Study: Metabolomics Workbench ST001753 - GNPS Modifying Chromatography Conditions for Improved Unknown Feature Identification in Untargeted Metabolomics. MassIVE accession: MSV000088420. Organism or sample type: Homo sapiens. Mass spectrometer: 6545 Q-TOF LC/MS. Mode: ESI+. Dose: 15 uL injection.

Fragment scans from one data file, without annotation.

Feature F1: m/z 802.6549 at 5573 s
strong (>30%): 184.0731
medium (5-30%): 185.0754 186.0786

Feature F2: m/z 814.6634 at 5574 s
strong (>30%): 184.0732
medium (5-30%): 185.0764 814.6738

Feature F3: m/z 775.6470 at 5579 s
strong (>30%): 184.0730 775.6411
medium (5-30%): 185.0765

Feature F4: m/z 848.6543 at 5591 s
strong (>30%): 184.0731 848.6519
weak (<5%): 86.0960 185.0769

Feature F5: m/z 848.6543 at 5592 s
strong (>30%): 184.0733 848.6521
weak (<5%): 86.0958

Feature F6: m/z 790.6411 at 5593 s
strong (>30%): 184.0728 790.6311
medium (5-30%): 185.0772 186.0772

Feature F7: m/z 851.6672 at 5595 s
strong (>30%): 184.0730 851.6649
medium (5-30%): 185.0768
weak (<5%): 86.0963 206.0526 417.7100 668.5803 792.5634

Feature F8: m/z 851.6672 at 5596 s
strong (>30%): 184.0730 851.6662
medium (5-30%): 185.0773
weak (<5%): 186.0777 536.3215 792.5591

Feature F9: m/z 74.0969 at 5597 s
strong (>30%): 46.0652
medium (5-30%): 44.0500 45.0579 74.0971
weak (<5%): 45.9351 57.9332

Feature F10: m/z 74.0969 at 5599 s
strong (>30%): 44.0500 46.0654
medium (5-30%): 74.0957
weak (<5%): 45.0567 46.0361 58.0641

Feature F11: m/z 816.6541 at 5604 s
strong (>30%): 184.0733 816.6476
weak (<5%): 185.0767 186.0774

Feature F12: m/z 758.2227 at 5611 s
strong (>30%): 184.0726 281.0504 429.0888
medium (5-30%): 73.0462 221.0817 341.0164 355.0684 415.0322 503.1059 758.2224

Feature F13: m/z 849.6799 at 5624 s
strong (>30%): 184.0728 849.6755
medium (5-30%): 790.6057
weak (<5%): 86.0957 666.6161

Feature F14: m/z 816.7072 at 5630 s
strong (>30%): 184.0728 816.7009
medium (5-30%): 185.0762

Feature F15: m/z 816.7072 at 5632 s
strong (>30%): 184.0731 816.7008
medium (5-30%): 185.0760
weak (<5%): 186.0763

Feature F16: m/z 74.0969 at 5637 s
strong (>30%): 44.0498 46.0654
medium (5-30%): 45.0570 74.0965
weak (<5%): 42.0345

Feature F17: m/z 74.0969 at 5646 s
strong (>30%): 44.0499 46.0654
medium (5-30%): 45.0577 74.0964
weak (<5%): 57.9335

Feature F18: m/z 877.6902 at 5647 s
strong (>30%): 184.0732 877.6871
medium (5-30%): 185.0762
weak (<5%): 86.0960

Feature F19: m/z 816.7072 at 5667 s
strong (>30%): 184.0732 816.7023
medium (5-30%): 185.0760

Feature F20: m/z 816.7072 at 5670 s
strong (>30%): 184.0731 816.7006
medium (5-30%): 185.0760
weak (<5%): 86.0963

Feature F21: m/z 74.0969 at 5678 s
strong (>30%): 44.0498 46.0654
medium (5-30%): 74.0962
weak (<5%): 45.0575 58.0654

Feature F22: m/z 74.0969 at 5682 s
strong (>30%): 44.0505 46.0656
medium (5-30%): 45.0571 74.0960

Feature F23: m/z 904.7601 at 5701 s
strong (>30%): 184.0738 489.3607 575.5023 613.4822 745.5968 869.7249
medium (5-30%): 46.0659 604.5400 605.5412 607.5527

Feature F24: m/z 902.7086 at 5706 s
strong (>30%): 184.0729 902.6980
medium (5-30%): 573.4879 601.5182 603.5329 605.5489
weak (<5%): 587.4653 604.5381 613.4833 867.7034

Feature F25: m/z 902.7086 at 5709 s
strong (>30%): 184.0734 902.6964
medium (5-30%): 573.4874 601.5191 603.5344 605.5489 867.7076
weak (<5%): 491.3746 613.4818 885.7889

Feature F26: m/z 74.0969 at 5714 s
strong (>30%): 44.0499 46.0655
medium (5-30%): 74.0967
weak (<5%): 42.0336 45.0576

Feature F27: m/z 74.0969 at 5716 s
strong (>30%): 46.0655
medium (5-30%): 44.0500 45.0574 74.0964

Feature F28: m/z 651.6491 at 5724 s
strong (>30%): 264.2683 265.2715 633.6367
medium (5-30%): 252.2678 282.2789 283.2816 615.6247 634.6393
weak (<5%): 253.2715 603.6262

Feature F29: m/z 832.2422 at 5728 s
strong (>30%): 221.0843 281.0510 355.0693 832.2391
medium (5-30%): 184.0725 295.1030 356.0684 415.0370 429.0872 503.1093

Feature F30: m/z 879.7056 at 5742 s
strong (>30%): 184.0732 879.7006
medium (5-30%): 185.0763
weak (<5%): 86.0956 550.4899 844.7099

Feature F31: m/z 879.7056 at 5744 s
strong (>30%): 184.0730 879.7011
medium (5-30%): 185.0762
weak (<5%): 86.0965 186.0770 278.2188 550.4853 588.4678 616.5012 844.7101

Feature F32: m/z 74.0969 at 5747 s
strong (>30%): 46.0655
medium (5-30%): 44.0496 45.0572 74.0964

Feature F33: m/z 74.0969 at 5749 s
strong (>30%): 46.0654
medium (5-30%): 44.0499 45.0568 74.0962

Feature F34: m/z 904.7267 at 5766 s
strong (>30%): 184.0733
medium (5-30%): 575.5032 587.4689 613.4796 869.7199
weak (<5%): 277.2171 577.5106 599.5009 604.5378 615.4923

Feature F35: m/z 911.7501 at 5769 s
strong (>30%): 876.7136
medium (5-30%): 46.0655 259.2043 261.2229 595.4726 596.4767 597.4880 598.4881 877.7181
weak (<5%): 599.4996

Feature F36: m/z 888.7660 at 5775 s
strong (>30%): 46.0655
medium (5-30%): 261.2217 547.4709 597.4888 825.6944 888.7609
weak (<5%): 47.0682 545.4531 571.4709 826.6990

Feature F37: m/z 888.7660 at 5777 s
strong (>30%): 46.0657
medium (5-30%): 261.2200 545.4549 597.4886 825.6937 888.7607
weak (<5%): 243.2108 547.4666 807.6863 826.6971

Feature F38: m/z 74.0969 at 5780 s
strong (>30%): 44.0499 46.0656
medium (5-30%): 74.0965
weak (<5%): 45.0336 45.0573

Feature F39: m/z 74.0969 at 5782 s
strong (>30%): 46.0654
medium (5-30%): 44.0497 74.0964
weak (<5%): 45.0568

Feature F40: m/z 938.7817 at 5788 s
strong (>30%): 46.0654 938.7733
medium (5-30%): 595.4681 599.4988 875.7087 876.7126
weak (<5%): 259.2051 261.2179 571.4684 920.7651

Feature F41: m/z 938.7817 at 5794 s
strong (>30%): 46.0654 938.7724
medium (5-30%): 875.7117
weak (<5%): 237.0775 521.4346 593.4559 597.4783 599.5056 876.7090 920.7689

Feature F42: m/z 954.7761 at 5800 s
strong (>30%): 46.0654 954.7711
medium (5-30%): 599.4998 629.4726 919.7320
weak (<5%): 67.0540 577.5090 601.5186 901.7167

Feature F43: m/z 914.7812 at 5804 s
strong (>30%): 46.0654
medium (5-30%): 261.2229 571.4669 597.4843 851.7101 914.7775
weak (<5%): 573.4863 852.7053 896.7631

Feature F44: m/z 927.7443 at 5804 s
strong (>30%): 600.5056 629.4754 630.4792
medium (5-30%): 293.2112 599.5013 601.5173 628.4647 632.4960 892.7114 910.7148

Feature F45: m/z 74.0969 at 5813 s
strong (>30%): 44.0498 46.0656
medium (5-30%): 74.0961
weak (<5%): 42.0347 45.0580 56.9342

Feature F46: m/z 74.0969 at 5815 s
strong (>30%): 46.0653
medium (5-30%): 44.0499 45.0576 74.0960

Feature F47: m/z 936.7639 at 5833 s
strong (>30%): 599.4995 901.7214
medium (5-30%): 46.0653 121.1003 574.4834 597.4890 600.5020 601.5141 621.4852 902.7272

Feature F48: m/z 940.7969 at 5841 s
strong (>30%): 46.0655 940.7924
medium (5-30%): 597.4873 599.5057 877.7268
weak (<5%): 74.0965 261.2202 637.2151 878.7273 922.7869

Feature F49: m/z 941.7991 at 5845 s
strong (>30%): 46.0653 878.7297 941.7958
medium (5-30%): 598.4852 879.7346
weak (<5%): 163.1432 263.2355 599.5012 600.5023 637.2283

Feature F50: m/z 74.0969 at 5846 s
strong (>30%): 44.0500 46.0654
medium (5-30%): 45.0572 74.0960

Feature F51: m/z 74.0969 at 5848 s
strong (>30%): 44.0499 46.0655
medium (5-30%): 45.0580 74.0964

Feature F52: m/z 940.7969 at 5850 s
strong (>30%): 46.0655 877.7230 940.7905
medium (5-30%): 597.4850 878.7267
weak (<5%): 261.2206 599.5013

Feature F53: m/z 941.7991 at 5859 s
strong (>30%): 46.0655 878.7302 941.7961
medium (5-30%): 597.4850 598.4882
weak (<5%): 47.0689 261.2196 599.5000 600.5048 879.7322

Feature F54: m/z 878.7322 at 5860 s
strong (>30%): 878.7294
medium (5-30%): 601.5156 602.5231
weak (<5%): 46.0652 184.0725 245.2212 523.4519 596.4763 597.4806 598.4880

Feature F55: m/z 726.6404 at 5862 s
strong (>30%): 46.0654
medium (5-30%): 369.3515 726.6366

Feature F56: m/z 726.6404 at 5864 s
strong (>30%): 46.0656
medium (5-30%): 369.3515 726.6366

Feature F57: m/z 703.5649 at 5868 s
strong (>30%): 703.5618
medium (5-30%): 335.2179
weak (<5%): 64.9774 98.9853 184.0737 187.1461 233.2218

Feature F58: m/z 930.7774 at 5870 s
strong (>30%): 46.0655 930.7714
medium (5-30%): 575.4996 629.4776
weak (<5%): 293.2046 531.4047 533.4153 603.5314 605.4744 895.7280

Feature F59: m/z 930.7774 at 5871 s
strong (>30%): 46.0655 930.7731
medium (5-30%): 575.5010
weak (<5%): 74.0959 603.5303 605.4750 629.4701 631.5538 877.7211 895.7374

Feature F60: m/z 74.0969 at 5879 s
strong (>30%): 44.0499 46.0655
medium (5-30%): 45.0578 74.0966

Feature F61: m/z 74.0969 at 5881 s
strong (>30%): 44.0498 46.0655
medium (5-30%): 45.0572 74.0965
weak (<5%): 42.0342

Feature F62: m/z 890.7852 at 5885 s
strong (>30%): 46.0654 591.5325
medium (5-30%): 549.4846 571.4667 603.5318 613.5186 617.5491 827.7088 855.7267 890.7886

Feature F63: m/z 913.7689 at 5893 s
strong (>30%): 878.7314
medium (5-30%): 46.0650 259.2052 260.2059 595.4662 596.4773 598.4872 602.5201 851.7026 879.7288

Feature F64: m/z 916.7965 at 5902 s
strong (>30%): 46.0653 853.7255 916.7927
medium (5-30%): 261.2210 575.5015 597.4830 599.5074 854.7219 898.7800
weak (<5%): 243.2130

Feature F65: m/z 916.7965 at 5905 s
strong (>30%): 46.0655
medium (5-30%): 261.2214 571.4714 575.5025 597.4897 599.5024 853.7247 916.7905
weak (<5%): 573.4857 898.7812

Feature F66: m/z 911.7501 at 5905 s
strong (>30%): 876.7134 877.7231
medium (5-30%): 197.0806 549.4846 550.4910 575.5009 576.5026 595.4669 597.4854 601.5143

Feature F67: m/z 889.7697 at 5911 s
strong (>30%): 854.7299
medium (5-30%): 261.2207 262.2242 572.4717 574.4897 576.5065 591.5354 598.4880 599.4999 600.5055

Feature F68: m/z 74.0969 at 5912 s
strong (>30%): 44.0500 46.0656
medium (5-30%): 74.0964
weak (<5%): 42.0335 45.0576

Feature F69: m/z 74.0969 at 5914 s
strong (>30%): 46.0654
medium (5-30%): 44.0500 74.0962
weak (<5%): 45.0578

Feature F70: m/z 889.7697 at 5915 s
strong (>30%): 854.7288
medium (5-30%): 261.2213 262.2233 572.4736 574.4910 576.5060 591.5328 598.4904 600.5052 855.7291

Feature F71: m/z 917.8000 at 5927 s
strong (>30%): 46.0655
medium (5-30%): 261.2205 576.5024 854.7309 917.7933
weak (<5%): 47.0689 574.4905 575.4989 598.4871 836.7174

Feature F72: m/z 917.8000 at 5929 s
strong (>30%): 46.0653 917.7960
medium (5-30%): 576.5055 598.4893 854.7285
weak (<5%): 47.0684 261.2204 575.5031 597.4895 855.7290

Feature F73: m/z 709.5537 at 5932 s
strong (>30%): 46.0654 709.5502
medium (5-30%): 341.2099 369.3520 370.3551 411.3456 493.4232 521.4545
weak (<5%): 439.3760 465.3922

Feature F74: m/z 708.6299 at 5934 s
strong (>30%): 46.0653 369.3504
medium (5-30%): 370.3544
weak (<5%): 203.1808 341.2085

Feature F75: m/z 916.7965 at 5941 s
strong (>30%): 46.0654
medium (5-30%): 261.2198 573.4841 575.5030 597.4863 853.7242 854.7261 881.7466 916.7947
weak (<5%): 835.7202

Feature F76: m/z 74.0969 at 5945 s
strong (>30%): 46.0655
medium (5-30%): 44.0499 74.0962

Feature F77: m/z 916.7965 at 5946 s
strong (>30%): 46.0655 853.7236
medium (5-30%): 261.2197 573.4868 575.5018 597.4863 854.7270 881.7431 916.7906
weak (<5%): 598.4879

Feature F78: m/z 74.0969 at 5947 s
strong (>30%): 46.0654
medium (5-30%): 44.0499 45.0578 74.0963

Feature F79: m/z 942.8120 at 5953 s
strong (>30%): 46.0653 942.8065
medium (5-30%): 261.2199 597.4847 599.5004 601.5192 879.7399 880.7441
weak (<5%): 243.2107 924.8016

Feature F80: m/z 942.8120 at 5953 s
strong (>30%): 46.0654 879.7398 942.8087
medium (5-30%): 261.2207 597.4896 599.5000 880.7473
weak (<5%): 74.0964 243.2084 924.7988

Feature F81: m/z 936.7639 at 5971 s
strong (>30%): 575.5017
medium (5-30%): 291.2114 309.2219 576.5029 599.5005 621.4839 645.4840 901.7259 902.7233
weak (<5%): 109.1012

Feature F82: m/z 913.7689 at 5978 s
strong (>30%): 879.7411
medium (5-30%): 261.2209 575.5004 576.5070 597.4866 599.5018 601.5181 878.7257
weak (<5%): 243.2101 861.7318

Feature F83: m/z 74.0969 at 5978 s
strong (>30%): 44.0501 46.0654 74.0961
medium (5-30%): 45.0575

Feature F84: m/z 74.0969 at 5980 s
strong (>30%): 46.0654
medium (5-30%): 44.0497 45.0581 74.0962
weak (<5%): 42.0339

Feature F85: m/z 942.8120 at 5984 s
strong (>30%): 46.0654 879.7413 942.8094
medium (5-30%): 597.4854 599.5005 601.5177 880.7440
weak (<5%): 261.2202 317.2460

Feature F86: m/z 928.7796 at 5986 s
strong (>30%): 601.5185 629.4763 629.5471 631.4911 879.7433 893.7202
medium (5-30%): 275.1990 603.5330 613.4785 911.7368

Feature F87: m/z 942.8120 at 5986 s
strong (>30%): 46.0653 879.7422 942.8082
medium (5-30%): 261.2203 597.4848 601.5181 880.7433
weak (<5%): 598.4932 599.5034 861.7324

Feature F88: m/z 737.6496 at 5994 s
strong (>30%): 439.3777 440.3817 519.4401 520.4440
medium (5-30%): 466.3950 491.4099 492.4121 521.4462 548.4749 737.6478

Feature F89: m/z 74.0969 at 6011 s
strong (>30%): 46.0658
medium (5-30%): 44.0502 45.0573 74.0965
weak (<5%): 42.0346

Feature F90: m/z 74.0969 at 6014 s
strong (>30%): 44.0500 46.0655
medium (5-30%): 45.0577 74.0962

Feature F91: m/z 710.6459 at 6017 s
strong (>30%): 46.0653 369.3513
medium (5-30%): 370.3536
weak (<5%): 243.2103 343.2237 367.3370 437.3618 551.4991

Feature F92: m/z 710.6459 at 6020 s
strong (>30%): 46.0656 369.3507
medium (5-30%): 370.3556
weak (<5%): 343.2224 367.3358 551.4996

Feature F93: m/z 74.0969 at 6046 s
strong (>30%): 44.0498 46.0653
medium (5-30%): 45.0577 74.0964

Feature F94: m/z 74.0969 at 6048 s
strong (>30%): 46.0654
medium (5-30%): 44.0497 74.0966
weak (<5%): 45.0573

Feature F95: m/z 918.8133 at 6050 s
strong (>30%): 46.0655
medium (5-30%): 261.2205 573.4864 577.5168 599.5014 855.7367 918.8093
weak (<5%): 243.2130 856.7454 900.7940

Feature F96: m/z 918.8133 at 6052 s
strong (>30%): 46.0653
medium (5-30%): 261.2209 573.4885 577.5170 599.5023 855.7394 918.8069
weak (<5%): 243.2137 600.5044 883.7632

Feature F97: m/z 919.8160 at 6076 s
strong (>30%): 46.0651 919.8122
medium (5-30%): 261.2207 574.4892 577.5176 578.5247 599.5018 600.5041 856.7456
weak (<5%): 262.2244

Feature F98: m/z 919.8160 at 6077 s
strong (>30%): 46.0655
medium (5-30%): 261.2215 574.4907 578.5151 600.5061 856.7457 919.8115
weak (<5%): 573.4799 577.5171 599.5015

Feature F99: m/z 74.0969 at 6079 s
strong (>30%): 46.0655
medium (5-30%): 44.0499 74.0964
weak (<5%): 45.0572

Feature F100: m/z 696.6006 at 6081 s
strong (>30%): 369.3509
medium (5-30%): 293.2095 370.3542
weak (<5%): 81.0697 147.1158 161.1320 243.2101 247.2393 259.2397 275.1979
